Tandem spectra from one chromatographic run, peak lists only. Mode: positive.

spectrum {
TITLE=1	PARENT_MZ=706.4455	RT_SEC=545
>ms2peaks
MZ:136.0605, intensity:70
MZ:152.0541, intensity:48
MZ:201.1268, intensity:36
MZ:245.0725, intensity:30
MZ:257.1226, intensity:29
MZ:263.1397, intensity:27
MZ:298.1362, intensity:27
MZ:348.0708, intensity:122
MZ:360.1908, intensity:30
MZ:385.2212, intensity:27
MZ:412.1621, intensity:29
MZ:704.3358, intensity:33
MZ:704.4373, intensity:42
MZ:706.4520, intensity:999
}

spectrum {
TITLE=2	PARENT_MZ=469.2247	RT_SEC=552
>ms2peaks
MZ:129.0630, intensity:97
MZ:132.1013, intensity:165
MZ:162.0189, intensity:190
MZ:164.0383, intensity:146
MZ:181.0962, intensity:999
MZ:182.0988, intensity:126
MZ:197.1286, intensity:797
MZ:198.1308, intensity:133
MZ:209.0912, intensity:494
MZ:231.0448, intensity:139
MZ:243.1318, intensity:359
MZ:244.1353, intensity:117
MZ:265.0316, intensity:113
MZ:338.1330, intensity:196
}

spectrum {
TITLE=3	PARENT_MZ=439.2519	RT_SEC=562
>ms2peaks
MZ:116.0696, intensity:127
MZ:178.0695, intensity:228
MZ:179.0738, intensity:171
MZ:183.1117, intensity:210
MZ:196.0981, intensity:80
MZ:197.1318, intensity:66
MZ:204.0998, intensity:74
MZ:215.1399, intensity:85
MZ:224.0779, intensity:174
MZ:225.0774, intensity:64
MZ:226.1069, intensity:72
MZ:229.1550, intensity:999
MZ:245.1296, intensity:79
MZ:265.1139, intensity:69
}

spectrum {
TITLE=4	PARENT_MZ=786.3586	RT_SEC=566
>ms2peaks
MZ:213.0862, intensity:549
MZ:214.0870, intensity:68
MZ:229.1539, intensity:999
MZ:230.1553, intensity:128
MZ:238.1161, intensity:49
MZ:247.1115, intensity:45
MZ:284.1237, intensity:315
MZ:300.1906, intensity:97
MZ:372.1502, intensity:49
MZ:487.1798, intensity:289
MZ:488.1829, intensity:40
MZ:512.2693, intensity:138
MZ:513.2751, intensity:39
MZ:558.2214, intensity:87
}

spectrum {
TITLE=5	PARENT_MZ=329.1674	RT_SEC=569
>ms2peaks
MZ:101.0248, intensity:259
MZ:127.0849, intensity:209
MZ:136.0582, intensity:96
MZ:166.0793, intensity:129
MZ:170.0762, intensity:205
MZ:180.0603, intensity:80
MZ:186.0772, intensity:132
MZ:197.0907, intensity:130
MZ:198.0753, intensity:999
MZ:200.0200, intensity:86
MZ:237.0757, intensity:84
MZ:241.0990, intensity:95
MZ:310.3444, intensity:92
MZ:312.1714, intensity:123
}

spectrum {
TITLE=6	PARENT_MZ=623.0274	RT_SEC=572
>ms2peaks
MZ:289.9429, intensity:56
MZ:331.9515, intensity:114
MZ:351.9586, intensity:73
MZ:393.9694, intensity:206
MZ:413.9769, intensity:101
MZ:415.9726, intensity:117
MZ:455.9860, intensity:176
MZ:475.9937, intensity:218
MZ:477.9886, intensity:332
MZ:478.9901, intensity:56
MZ:540.0051, intensity:851
MZ:541.0093, intensity:121
MZ:558.0154, intensity:285
MZ:623.0320, intensity:999
}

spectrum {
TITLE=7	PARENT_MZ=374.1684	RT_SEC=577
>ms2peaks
MZ:104.0555, intensity:119
MZ:105.0380, intensity:91
MZ:120.0810, intensity:999
MZ:131.0525, intensity:85
MZ:133.1032, intensity:79
MZ:135.0794, intensity:103
MZ:149.0590, intensity:100
MZ:166.0850, intensity:205
MZ:181.0971, intensity:178
MZ:183.1118, intensity:390
MZ:197.1298, intensity:392
MZ:200.1196, intensity:81
MZ:227.0690, intensity:86
MZ:231.1125, intensity:250
}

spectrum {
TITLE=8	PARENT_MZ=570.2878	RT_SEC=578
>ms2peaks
MZ:120.0811, intensity:28
MZ:126.0524, intensity:46
MZ:136.0637, intensity:32
MZ:166.0867, intensity:30
MZ:167.1146, intensity:39
MZ:183.1114, intensity:58
MZ:195.1138, intensity:56
MZ:225.1219, intensity:74
MZ:263.1392, intensity:931
MZ:264.1390, intensity:171
MZ:265.1515, intensity:26
MZ:295.1598, intensity:30
MZ:360.1899, intensity:999
MZ:361.1930, intensity:231
}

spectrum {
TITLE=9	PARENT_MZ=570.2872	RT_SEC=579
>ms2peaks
MZ:126.0528, intensity:35
MZ:136.0601, intensity:31
MZ:183.1120, intensity:79
MZ:195.1132, intensity:61
MZ:211.1064, intensity:38
MZ:213.1231, intensity:36
MZ:217.1303, intensity:23
MZ:225.1229, intensity:62
MZ:263.1378, intensity:999
MZ:264.1430, intensity:214
MZ:308.1584, intensity:46
MZ:360.1913, intensity:935
MZ:361.1944, intensity:223
MZ:362.1926, intensity:34
}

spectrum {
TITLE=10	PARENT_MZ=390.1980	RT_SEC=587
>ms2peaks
MZ:112.0736, intensity:125
MZ:120.0806, intensity:999
MZ:130.0480, intensity:116
MZ:132.1008, intensity:126
MZ:140.0694, intensity:100
MZ:165.0565, intensity:159
MZ:182.1229, intensity:111
MZ:185.0735, intensity:89
MZ:186.0864, intensity:457
MZ:203.1206, intensity:93
MZ:231.1118, intensity:840
MZ:232.1062, intensity:90
MZ:279.1392, intensity:132
MZ:346.1588, intensity:146
}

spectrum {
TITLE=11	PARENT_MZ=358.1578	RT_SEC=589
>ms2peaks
MZ:106.0741, intensity:51
MZ:116.0324, intensity:97
MZ:129.0613, intensity:130
MZ:130.0472, intensity:145
MZ:134.0437, intensity:170
MZ:141.0641, intensity:47
MZ:153.0547, intensity:52
MZ:155.0830, intensity:66
MZ:169.1311, intensity:46
MZ:171.0775, intensity:42
MZ:197.1275, intensity:999
MZ:198.1330, intensity:92
MZ:225.1301, intensity:75
MZ:226.1052, intensity:41
}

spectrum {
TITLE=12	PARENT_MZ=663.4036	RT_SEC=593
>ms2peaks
MZ:159.0877, intensity:41
MZ:183.1485, intensity:164
MZ:217.0813, intensity:33
MZ:225.1256, intensity:33
MZ:229.1543, intensity:999
MZ:230.1566, intensity:154
MZ:239.1355, intensity:38
MZ:322.1750, intensity:185
MZ:330.0559, intensity:46
MZ:439.2812, intensity:51
MZ:439.3059, intensity:61
MZ:440.2998, intensity:52
MZ:521.4568, intensity:111
MZ:622.0334, intensity:66
}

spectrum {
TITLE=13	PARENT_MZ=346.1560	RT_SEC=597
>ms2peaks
MZ:129.9717, intensity:63
MZ:130.0490, intensity:999
MZ:131.0606, intensity:65
MZ:135.0893, intensity:87
MZ:136.0630, intensity:342
MZ:144.0206, intensity:61
MZ:152.0538, intensity:155
MZ:165.1111, intensity:61
MZ:175.9889, intensity:66
MZ:183.1089, intensity:63
MZ:186.0741, intensity:85
MZ:234.8782, intensity:65
MZ:243.1296, intensity:110
MZ:254.0468, intensity:126
}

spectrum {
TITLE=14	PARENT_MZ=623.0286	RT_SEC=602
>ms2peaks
MZ:289.9403, intensity:74
MZ:331.9540, intensity:132
MZ:351.9607, intensity:92
MZ:353.9551, intensity:81
MZ:393.9705, intensity:267
MZ:413.9768, intensity:141
MZ:415.9721, intensity:159
MZ:455.9869, intensity:183
MZ:475.9929, intensity:197
MZ:477.9900, intensity:377
MZ:540.0060, intensity:956
MZ:541.0097, intensity:136
MZ:558.0157, intensity:318
MZ:623.0322, intensity:999
}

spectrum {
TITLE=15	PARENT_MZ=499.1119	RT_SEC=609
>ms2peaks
MZ:135.0547, intensity:117
MZ:138.0545, intensity:159
MZ:177.0317, intensity:513
MZ:192.0310, intensity:999
MZ:193.0382, intensity:139
MZ:194.0476, intensity:530
MZ:199.0716, intensity:142
MZ:231.0441, intensity:528
MZ:235.0162, intensity:150
MZ:265.0321, intensity:139
MZ:298.0517, intensity:136
MZ:370.0707, intensity:192
MZ:424.0850, intensity:142
MZ:497.2721, intensity:124
}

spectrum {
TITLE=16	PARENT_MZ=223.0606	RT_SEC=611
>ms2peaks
MZ:137.0707, intensity:851
MZ:150.0529, intensity:209
MZ:165.0685, intensity:215
MZ:178.0975, intensity:259
MZ:179.1454, intensity:222
MZ:181.1334, intensity:211
MZ:191.0010, intensity:999
MZ:192.0025, intensity:690
MZ:192.0686, intensity:261
MZ:205.1673, intensity:230
MZ:207.0340, intensity:700
MZ:209.0117, intensity:934
MZ:210.0206, intensity:192
MZ:211.0045, intensity:201
}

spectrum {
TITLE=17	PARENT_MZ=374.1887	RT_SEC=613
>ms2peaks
MZ:122.0601, intensity:71
MZ:122.1031, intensity:63
MZ:123.0808, intensity:76
MZ:130.0484, intensity:999
MZ:149.0520, intensity:83
MZ:152.1128, intensity:76
MZ:170.0960, intensity:91
MZ:172.0614, intensity:178
MZ:180.1707, intensity:64
MZ:198.1780, intensity:65
MZ:226.1780, intensity:238
MZ:228.0604, intensity:62
MZ:240.1280, intensity:69
MZ:276.2021, intensity:66
}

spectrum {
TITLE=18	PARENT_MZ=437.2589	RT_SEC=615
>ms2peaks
MZ:145.1004, intensity:50
MZ:178.0728, intensity:602
MZ:179.0722, intensity:85
MZ:194.0841, intensity:52
MZ:206.0639, intensity:63
MZ:211.1307, intensity:55
MZ:220.1813, intensity:48
MZ:224.0770, intensity:593
MZ:250.1894, intensity:51
MZ:349.2458, intensity:530
MZ:350.2480, intensity:144
MZ:395.2457, intensity:60
MZ:419.2580, intensity:56
MZ:437.2643, intensity:999
}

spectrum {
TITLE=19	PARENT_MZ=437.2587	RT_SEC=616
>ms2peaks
MZ:107.0606, intensity:69
MZ:161.0695, intensity:71
MZ:178.0715, intensity:775
MZ:180.1091, intensity:107
MZ:206.0737, intensity:76
MZ:210.1221, intensity:105
MZ:224.0777, intensity:872
MZ:225.0759, intensity:88
MZ:349.2453, intensity:355
MZ:350.2463, intensity:207
MZ:366.3067, intensity:74
MZ:378.2192, intensity:89
MZ:393.2237, intensity:70
MZ:437.2624, intensity:999
}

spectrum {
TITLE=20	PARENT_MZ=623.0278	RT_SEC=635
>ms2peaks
MZ:289.9446, intensity:88
MZ:331.9506, intensity:102
MZ:351.9577, intensity:72
MZ:393.9686, intensity:212
MZ:413.9744, intensity:161
MZ:415.9737, intensity:146
MZ:455.9862, intensity:171
MZ:475.9910, intensity:216
MZ:477.9881, intensity:391
MZ:540.0054, intensity:900
MZ:541.0077, intensity:107
MZ:558.0168, intensity:302
MZ:621.4131, intensity:106
MZ:623.0316, intensity:999
}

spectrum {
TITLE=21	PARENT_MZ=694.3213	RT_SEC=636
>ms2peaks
MZ:138.0544, intensity:626
MZ:168.0668, intensity:248
MZ:186.0755, intensity:487
MZ:195.1107, intensity:240
MZ:215.1384, intensity:999
MZ:216.1434, intensity:184
MZ:276.1069, intensity:693
MZ:323.1584, intensity:239
MZ:340.1828, intensity:324
MZ:364.1857, intensity:462
MZ:382.1988, intensity:263
MZ:549.4864, intensity:381
MZ:550.4869, intensity:743
MZ:551.4935, intensity:344
}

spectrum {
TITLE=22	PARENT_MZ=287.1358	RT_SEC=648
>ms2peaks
MZ:112.0747, intensity:384
MZ:209.0737, intensity:94
MZ:209.1074, intensity:139
MZ:210.0892, intensity:110
MZ:211.0826, intensity:82
MZ:224.0944, intensity:999
MZ:225.1004, intensity:412
MZ:226.1089, intensity:128
MZ:239.1146, intensity:112
MZ:241.0961, intensity:133
MZ:267.1125, intensity:604
MZ:268.1180, intensity:179
MZ:269.1296, intensity:230
MZ:285.1189, intensity:97
}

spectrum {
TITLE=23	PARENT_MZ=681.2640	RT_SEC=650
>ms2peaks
MZ:159.0715, intensity:78
MZ:276.1235, intensity:74
MZ:315.1374, intensity:202
MZ:367.2067, intensity:68
MZ:488.2994, intensity:86
MZ:497.2192, intensity:83
MZ:537.4843, intensity:152
MZ:543.4380, intensity:81
MZ:545.2906, intensity:85
MZ:591.2712, intensity:232
MZ:592.2823, intensity:78
MZ:635.2710, intensity:110
MZ:679.4526, intensity:210
MZ:681.2698, intensity:999
}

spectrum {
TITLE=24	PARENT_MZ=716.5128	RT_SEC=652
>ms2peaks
MZ:97.1200, intensity:82
MZ:135.1167, intensity:70
MZ:149.1314, intensity:97
MZ:222.0811, intensity:75
MZ:237.2231, intensity:105
MZ:265.2482, intensity:88
MZ:315.1315, intensity:200
MZ:320.1614, intensity:165
MZ:321.1669, intensity:120
MZ:418.1320, intensity:258
MZ:575.5004, intensity:999
MZ:576.4992, intensity:480
MZ:577.5140, intensity:373
MZ:578.5103, intensity:65
}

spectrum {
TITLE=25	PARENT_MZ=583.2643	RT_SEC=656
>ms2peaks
MZ:166.0829, intensity:61
MZ:173.0794, intensity:53
MZ:189.0931, intensity:55
MZ:203.1407, intensity:60
MZ:212.1135, intensity:71
MZ:225.0952, intensity:56
MZ:237.1913, intensity:56
MZ:309.0947, intensity:79
MZ:475.9918, intensity:82
MZ:501.8058, intensity:56
MZ:513.2022, intensity:57
MZ:538.1685, intensity:56
MZ:558.0287, intensity:57
MZ:583.2729, intensity:999
}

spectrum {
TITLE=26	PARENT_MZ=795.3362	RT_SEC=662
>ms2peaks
MZ:208.0278, intensity:56
MZ:221.1321, intensity:59
MZ:259.0989, intensity:60
MZ:264.0241, intensity:57
MZ:275.0742, intensity:58
MZ:374.2274, intensity:65
MZ:383.1906, intensity:60
MZ:389.1226, intensity:57
MZ:409.1895, intensity:69
MZ:523.0751, intensity:74
MZ:565.2716, intensity:60
MZ:660.3201, intensity:58
MZ:706.4351, intensity:70
MZ:795.3396, intensity:999
}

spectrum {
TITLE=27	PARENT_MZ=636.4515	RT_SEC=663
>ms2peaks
MZ:111.1162, intensity:56
MZ:123.1127, intensity:59
MZ:207.0969, intensity:48
MZ:211.2020, intensity:82
MZ:212.2094, intensity:64
MZ:249.1824, intensity:53
MZ:254.2484, intensity:71
MZ:285.2424, intensity:138
MZ:319.2223, intensity:75
MZ:321.2384, intensity:57
MZ:322.2404, intensity:63
MZ:495.4394, intensity:999
MZ:496.4451, intensity:351
MZ:497.4467, intensity:100
}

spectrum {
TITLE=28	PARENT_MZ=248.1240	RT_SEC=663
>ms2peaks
MZ:103.0573, intensity:126
MZ:110.0578, intensity:68
MZ:112.0777, intensity:67
MZ:122.0559, intensity:61
MZ:143.0831, intensity:110
MZ:158.0996, intensity:85
MZ:160.1110, intensity:999
MZ:161.1142, intensity:106
MZ:184.1092, intensity:392
MZ:185.1192, intensity:110
MZ:188.1042, intensity:68
MZ:202.1216, intensity:377
MZ:203.1324, intensity:119
MZ:206.1178, intensity:311
}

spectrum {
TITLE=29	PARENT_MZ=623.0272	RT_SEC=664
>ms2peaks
MZ:331.9514, intensity:112
MZ:351.9582, intensity:67
MZ:373.9640, intensity:70
MZ:393.9708, intensity:207
MZ:413.9745, intensity:132
MZ:415.9720, intensity:145
MZ:455.9859, intensity:185
MZ:457.9796, intensity:63
MZ:475.9908, intensity:170
MZ:477.9879, intensity:297
MZ:540.0050, intensity:858
MZ:541.0079, intensity:75
MZ:558.0150, intensity:275
MZ:623.0312, intensity:999
}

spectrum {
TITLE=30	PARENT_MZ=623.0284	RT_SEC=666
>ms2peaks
MZ:289.9416, intensity:63
MZ:331.9528, intensity:135
MZ:351.9584, intensity:58
MZ:353.9531, intensity:62
MZ:393.9685, intensity:190
MZ:413.9768, intensity:148
MZ:415.9727, intensity:172
MZ:455.9869, intensity:244
MZ:475.9926, intensity:237
MZ:477.9872, intensity:384
MZ:540.0058, intensity:867
MZ:541.0074, intensity:90
MZ:558.0156, intensity:322
MZ:623.0323, intensity:999
}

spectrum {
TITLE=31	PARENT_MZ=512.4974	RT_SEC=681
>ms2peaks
MZ:115.0756, intensity:104
MZ:174.0777, intensity:73
MZ:193.0831, intensity:69
MZ:195.1740, intensity:71
MZ:228.2287, intensity:73
MZ:236.9612, intensity:74
MZ:247.0195, intensity:76
MZ:247.0846, intensity:69
MZ:256.2617, intensity:999
MZ:265.1355, intensity:76
MZ:283.1337, intensity:73
MZ:283.2642, intensity:626
MZ:284.2633, intensity:90
MZ:512.5049, intensity:662
}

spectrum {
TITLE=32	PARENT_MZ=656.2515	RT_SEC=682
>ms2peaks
MZ:177.0855, intensity:113
MZ:282.2941, intensity:126
MZ:311.0600, intensity:182
MZ:329.0788, intensity:82
MZ:337.2328, intensity:104
MZ:424.1409, intensity:103
MZ:480.2148, intensity:114
MZ:495.2290, intensity:221
MZ:509.1842, intensity:80
MZ:523.2345, intensity:119
MZ:541.2260, intensity:98
MZ:652.6576, intensity:82
MZ:653.4165, intensity:78
MZ:656.2612, intensity:999
}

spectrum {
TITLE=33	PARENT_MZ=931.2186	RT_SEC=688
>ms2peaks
MZ:301.0600, intensity:219
MZ:355.0705, intensity:619
MZ:356.0685, intensity:503
MZ:357.0643, intensity:590
MZ:358.0667, intensity:341
MZ:359.0291, intensity:240
MZ:360.0306, intensity:224
MZ:361.0264, intensity:230
MZ:372.1039, intensity:246
MZ:373.1027, intensity:245
MZ:431.0840, intensity:300
MZ:432.0909, intensity:250
MZ:929.2244, intensity:999
MZ:931.2206, intensity:862
}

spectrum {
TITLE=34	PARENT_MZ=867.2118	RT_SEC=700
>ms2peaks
MZ:103.0744, intensity:117
MZ:147.0977, intensity:31
MZ:148.1084, intensity:32
MZ:169.2037, intensity:30
MZ:172.0720, intensity:31
MZ:323.1254, intensity:39
MZ:554.0094, intensity:999
MZ:555.0004, intensity:131
MZ:555.9980, intensity:51
MZ:563.5045, intensity:72
MZ:564.5233, intensity:35
MZ:587.5805, intensity:39
MZ:598.0409, intensity:30
MZ:642.0643, intensity:33
}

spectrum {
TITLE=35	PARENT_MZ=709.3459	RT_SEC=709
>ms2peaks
MZ:138.0550, intensity:742
MZ:164.0077, intensity:477
MZ:168.0639, intensity:361
MZ:186.0743, intensity:332
MZ:235.1446, intensity:279
MZ:276.1070, intensity:442
MZ:292.2009, intensity:581
MZ:309.1817, intensity:999
MZ:310.1853, intensity:281
MZ:338.2080, intensity:297
MZ:339.1956, intensity:272
MZ:380.2131, intensity:392
MZ:569.4555, intensity:296
MZ:707.4778, intensity:273
}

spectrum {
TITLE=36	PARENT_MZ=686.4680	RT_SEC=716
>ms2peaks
MZ:97.0971, intensity:56
MZ:120.9661, intensity:85
MZ:133.0866, intensity:62
MZ:135.1143, intensity:69
MZ:164.0074, intensity:100
MZ:237.2215, intensity:116
MZ:311.2612, intensity:60
MZ:523.4719, intensity:106
MZ:545.4502, intensity:87
MZ:546.4473, intensity:57
MZ:547.4733, intensity:999
MZ:548.4714, intensity:258
MZ:549.4865, intensity:554
MZ:686.4747, intensity:103
}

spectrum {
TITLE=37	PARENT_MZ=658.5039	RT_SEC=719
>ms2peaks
MZ:133.0870, intensity:288
MZ:177.1094, intensity:223
MZ:213.0826, intensity:163
MZ:311.0728, intensity:104
MZ:311.1394, intensity:122
MZ:396.1578, intensity:132
MZ:424.1746, intensity:106
MZ:459.2805, intensity:229
MZ:495.2244, intensity:309
MZ:521.4583, intensity:334
MZ:523.2094, intensity:151
MZ:541.2254, intensity:99
MZ:656.2562, intensity:999
MZ:658.5042, intensity:96
}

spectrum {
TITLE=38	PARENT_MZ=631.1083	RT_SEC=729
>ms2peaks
MZ:223.0604, intensity:311
MZ:224.0670, intensity:214
MZ:285.0081, intensity:259
MZ:289.0863, intensity:122
MZ:299.0626, intensity:355
MZ:300.0688, intensity:176
MZ:355.0696, intensity:603
MZ:357.0715, intensity:325
MZ:358.0669, intensity:108
MZ:359.0287, intensity:185
MZ:360.0170, intensity:146
MZ:371.1025, intensity:136
MZ:373.1028, intensity:108
MZ:631.1136, intensity:999
}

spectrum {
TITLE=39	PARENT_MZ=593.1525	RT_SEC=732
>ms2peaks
MZ:167.0556, intensity:250
MZ:239.0900, intensity:260
MZ:267.0004, intensity:237
MZ:285.0088, intensity:999
MZ:286.0076, intensity:196
MZ:299.0623, intensity:366
MZ:303.0250, intensity:352
MZ:309.3258, intensity:222
MZ:310.3125, intensity:519
MZ:355.0716, intensity:944
MZ:356.0716, intensity:300
MZ:357.0676, intensity:178
MZ:418.9941, intensity:261
MZ:591.3835, intensity:164
}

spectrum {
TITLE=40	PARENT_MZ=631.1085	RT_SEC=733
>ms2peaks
MZ:149.0501, intensity:50
MZ:167.0613, intensity:84
MZ:223.0628, intensity:222
MZ:225.0437, intensity:54
MZ:266.9985, intensity:52
MZ:285.0096, intensity:80
MZ:299.0669, intensity:85
MZ:300.0669, intensity:58
MZ:355.0735, intensity:176
MZ:356.0728, intensity:77
MZ:357.0688, intensity:70
MZ:359.0226, intensity:98
MZ:402.1645, intensity:56
MZ:631.1126, intensity:999
}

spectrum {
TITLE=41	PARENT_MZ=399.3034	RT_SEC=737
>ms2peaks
MZ:112.0730, intensity:41
MZ:148.0775, intensity:51
MZ:162.0567, intensity:50
MZ:176.0024, intensity:46
MZ:178.0795, intensity:45
MZ:194.1103, intensity:41
MZ:195.1391, intensity:48
MZ:271.1209, intensity:44
MZ:282.1336, intensity:44
MZ:291.1743, intensity:188
MZ:312.1661, intensity:41
MZ:336.2262, intensity:78
MZ:345.2378, intensity:41
MZ:399.3074, intensity:999
}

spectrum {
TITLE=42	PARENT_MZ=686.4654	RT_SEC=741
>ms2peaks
MZ:120.9643, intensity:181
MZ:164.0091, intensity:279
MZ:211.1991, intensity:116
MZ:237.2178, intensity:211
MZ:280.2619, intensity:172
MZ:523.4705, intensity:385
MZ:524.4721, intensity:220
MZ:545.4549, intensity:325
MZ:546.4581, intensity:151
MZ:547.4693, intensity:656
MZ:548.4711, intensity:277
MZ:549.4858, intensity:999
MZ:643.4331, intensity:250
MZ:686.4680, intensity:162
}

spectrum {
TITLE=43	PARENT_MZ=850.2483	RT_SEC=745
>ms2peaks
MZ:223.0614, intensity:279
MZ:225.0448, intensity:155
MZ:239.0960, intensity:173
MZ:281.0523, intensity:173
MZ:285.0086, intensity:159
MZ:299.0627, intensity:372
MZ:355.0699, intensity:999
MZ:356.0677, intensity:301
MZ:359.0270, intensity:412
MZ:360.0278, intensity:205
MZ:371.1011, intensity:547
MZ:372.1035, intensity:179
MZ:373.0841, intensity:173
MZ:429.0946, intensity:203
}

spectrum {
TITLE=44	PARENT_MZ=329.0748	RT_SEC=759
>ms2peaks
MZ:111.0855, intensity:93
MZ:172.0404, intensity:99
MZ:180.0267, intensity:195
MZ:198.0372, intensity:999
MZ:199.0348, intensity:146
MZ:238.1004, intensity:89
MZ:242.0671, intensity:83
MZ:251.1296, intensity:93
MZ:268.1529, intensity:94
MZ:270.0441, intensity:108
MZ:282.1830, intensity:108
MZ:287.0709, intensity:163
MZ:311.0205, intensity:85
MZ:329.0761, intensity:457
}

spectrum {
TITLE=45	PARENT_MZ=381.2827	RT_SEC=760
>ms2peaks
MZ:113.0778, intensity:77
MZ:126.0937, intensity:89
MZ:208.1305, intensity:73
MZ:225.1547, intensity:158
MZ:234.1141, intensity:135
MZ:235.1168, intensity:124
MZ:237.1133, intensity:90
MZ:279.1724, intensity:71
MZ:291.1707, intensity:413
MZ:292.1743, intensity:87
MZ:293.1815, intensity:99
MZ:336.2283, intensity:269
MZ:337.2422, intensity:110
MZ:381.2846, intensity:999
}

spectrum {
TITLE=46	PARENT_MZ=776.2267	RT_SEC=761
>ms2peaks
MZ:223.0647, intensity:380
MZ:225.0414, intensity:140
MZ:285.0085, intensity:448
MZ:299.0608, intensity:453
MZ:300.0595, intensity:160
MZ:355.0708, intensity:999
MZ:356.0710, intensity:285
MZ:357.0667, intensity:184
MZ:359.0308, intensity:366
MZ:360.0318, intensity:203
MZ:371.1021, intensity:359
MZ:372.1039, intensity:125
MZ:373.0810, intensity:128
MZ:429.0858, intensity:161
}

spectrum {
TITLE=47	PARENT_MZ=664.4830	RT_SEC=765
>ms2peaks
MZ:109.1037, intensity:86
MZ:136.0600, intensity:69
MZ:137.1342, intensity:71
MZ:194.0200, intensity:57
MZ:254.2534, intensity:68
MZ:313.2736, intensity:60
MZ:495.2624, intensity:336
MZ:496.2757, intensity:114
MZ:523.4706, intensity:999
MZ:524.4738, intensity:407
MZ:525.4905, intensity:68
MZ:551.3235, intensity:148
MZ:552.3399, intensity:107
MZ:607.3990, intensity:172
}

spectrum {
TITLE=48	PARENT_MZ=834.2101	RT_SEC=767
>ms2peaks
MZ:223.0626, intensity:318
MZ:225.0453, intensity:115
MZ:281.0513, intensity:115
MZ:285.0094, intensity:254
MZ:297.0800, intensity:145
MZ:299.0630, intensity:541
MZ:300.0627, intensity:148
MZ:355.0680, intensity:999
MZ:356.0730, intensity:361
MZ:357.0638, intensity:154
MZ:359.0275, intensity:370
MZ:371.0988, intensity:332
MZ:373.0841, intensity:111
MZ:429.0907, intensity:198
}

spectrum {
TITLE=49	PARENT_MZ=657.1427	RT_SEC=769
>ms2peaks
MZ:194.0218, intensity:919
MZ:198.0371, intensity:46
MZ:201.0238, intensity:66
MZ:203.0319, intensity:52
MZ:235.1051, intensity:42
MZ:291.0390, intensity:59
MZ:299.3051, intensity:48
MZ:329.0765, intensity:139
MZ:333.0484, intensity:227
MZ:334.0622, intensity:54
MZ:351.0585, intensity:999
MZ:352.0656, intensity:178
MZ:368.1808, intensity:47
MZ:495.2188, intensity:57
}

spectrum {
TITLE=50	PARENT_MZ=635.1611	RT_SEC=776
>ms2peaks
MZ:172.0401, intensity:109
MZ:180.0263, intensity:122
MZ:198.0369, intensity:249
MZ:199.0398, intensity:23
MZ:287.0673, intensity:31
MZ:329.0775, intensity:999
MZ:330.0797, intensity:113
MZ:331.0767, intensity:59
}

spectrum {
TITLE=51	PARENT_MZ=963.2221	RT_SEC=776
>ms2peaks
MZ:194.0219, intensity:173
MZ:329.0759, intensity:32
MZ:333.0430, intensity:52
MZ:351.0597, intensity:999
MZ:352.0610, intensity:120
MZ:353.0592, intensity:110
MZ:373.0464, intensity:30
MZ:656.2594, intensity:83
MZ:657.1526, intensity:41
MZ:657.2469, intensity:35
MZ:658.2769, intensity:22
}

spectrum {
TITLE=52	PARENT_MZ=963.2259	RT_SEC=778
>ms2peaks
MZ:194.0217, intensity:138
MZ:329.0748, intensity:57
MZ:333.0511, intensity:78
MZ:351.0587, intensity:999
MZ:352.0589, intensity:104
MZ:353.0605, intensity:76
MZ:373.0412, intensity:31
MZ:656.2532, intensity:84
MZ:657.1396, intensity:23
}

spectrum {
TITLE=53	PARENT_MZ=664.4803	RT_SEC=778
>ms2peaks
MZ:95.0853, intensity:73
MZ:110.1068, intensity:68
MZ:117.0903, intensity:93
MZ:150.0518, intensity:69
MZ:198.0412, intensity:83
MZ:307.1045, intensity:89
MZ:311.2936, intensity:91
MZ:329.0760, intensity:129
MZ:351.0593, intensity:158
MZ:425.2867, intensity:81
MZ:439.2002, intensity:71
MZ:495.2596, intensity:82
MZ:523.4705, intensity:999
MZ:524.4678, intensity:419
}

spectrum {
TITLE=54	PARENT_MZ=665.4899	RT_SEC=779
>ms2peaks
MZ:117.0886, intensity:126
MZ:175.1325, intensity:193
MZ:198.0366, intensity:49
MZ:233.1777, intensity:126
MZ:239.2311, intensity:72
MZ:254.2473, intensity:49
MZ:255.1545, intensity:46
MZ:291.2106, intensity:95
MZ:329.0819, intensity:73
MZ:360.0701, intensity:47
MZ:495.2620, intensity:57
MZ:523.4728, intensity:999
MZ:524.4736, intensity:374
MZ:525.4732, intensity:51
}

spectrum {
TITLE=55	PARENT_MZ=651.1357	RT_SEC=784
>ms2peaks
MZ:180.0275, intensity:135
MZ:197.0564, intensity:99
MZ:198.0316, intensity:94
MZ:213.1642, intensity:110
MZ:282.2712, intensity:133
MZ:329.0807, intensity:124
MZ:333.0478, intensity:125
MZ:345.0513, intensity:999
MZ:346.0654, intensity:168
MZ:373.0457, intensity:209
MZ:374.1800, intensity:115
MZ:402.1698, intensity:147
MZ:403.1752, intensity:109
MZ:428.2034, intensity:98
}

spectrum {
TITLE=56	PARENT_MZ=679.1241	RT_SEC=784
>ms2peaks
MZ:186.0749, intensity:67
MZ:194.0191, intensity:140
MZ:211.1444, intensity:61
MZ:289.0873, intensity:66
MZ:329.0774, intensity:155
MZ:329.1635, intensity:63
MZ:373.0402, intensity:999
MZ:374.0493, intensity:138
MZ:375.0417, intensity:71
MZ:495.2700, intensity:88
MZ:496.2917, intensity:60
MZ:551.3260, intensity:65
MZ:607.3900, intensity:145
MZ:677.4158, intensity:63
}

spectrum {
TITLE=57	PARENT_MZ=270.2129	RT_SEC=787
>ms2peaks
MZ:95.0887, intensity:81
MZ:98.0600, intensity:94
MZ:141.0889, intensity:144
MZ:141.1377, intensity:69
MZ:167.1164, intensity:263
MZ:168.1005, intensity:278
MZ:169.0848, intensity:65
MZ:169.1063, intensity:109
MZ:195.1371, intensity:91
MZ:199.0322, intensity:79
MZ:207.1439, intensity:184
MZ:224.1367, intensity:76
MZ:225.1591, intensity:999
MZ:226.1608, intensity:378
}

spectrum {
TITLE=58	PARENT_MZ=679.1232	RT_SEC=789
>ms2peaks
MZ:180.0209, intensity:55
MZ:291.0325, intensity:66
MZ:329.0781, intensity:147
MZ:333.0552, intensity:82
MZ:355.0277, intensity:76
MZ:372.2325, intensity:58
MZ:373.0411, intensity:999
MZ:374.0484, intensity:113
MZ:375.0461, intensity:104
MZ:375.1379, intensity:57
MZ:495.2593, intensity:74
MZ:551.3308, intensity:165
MZ:607.3929, intensity:128
MZ:676.5207, intensity:52
}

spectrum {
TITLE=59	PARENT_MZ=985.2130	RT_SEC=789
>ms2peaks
MZ:329.0782, intensity:247
MZ:330.0712, intensity:58
MZ:351.0531, intensity:69
MZ:368.0295, intensity:94
MZ:369.0418, intensity:70
MZ:370.0710, intensity:54
MZ:373.0422, intensity:999
MZ:374.0398, intensity:82
MZ:375.0302, intensity:107
MZ:475.0030, intensity:66
MZ:679.1281, intensity:425
MZ:679.3120, intensity:52
MZ:680.1408, intensity:111
MZ:703.1099, intensity:54
}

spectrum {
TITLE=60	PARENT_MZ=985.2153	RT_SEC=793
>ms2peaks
MZ:194.0182, intensity:43
MZ:287.1829, intensity:30
MZ:329.0776, intensity:141
MZ:351.0621, intensity:67
MZ:367.0397, intensity:72
MZ:368.0362, intensity:50
MZ:369.0330, intensity:46
MZ:373.0419, intensity:999
MZ:374.0439, intensity:119
MZ:375.0406, intensity:100
MZ:678.2308, intensity:30
MZ:679.1281, intensity:252
MZ:680.1393, intensity:46
MZ:681.1249, intensity:60
}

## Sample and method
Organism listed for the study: Colostethus panamansis
MS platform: maXis
Medium: R2A broth
Extract: ethyl acetate
Setting: ventral skin
Dataset: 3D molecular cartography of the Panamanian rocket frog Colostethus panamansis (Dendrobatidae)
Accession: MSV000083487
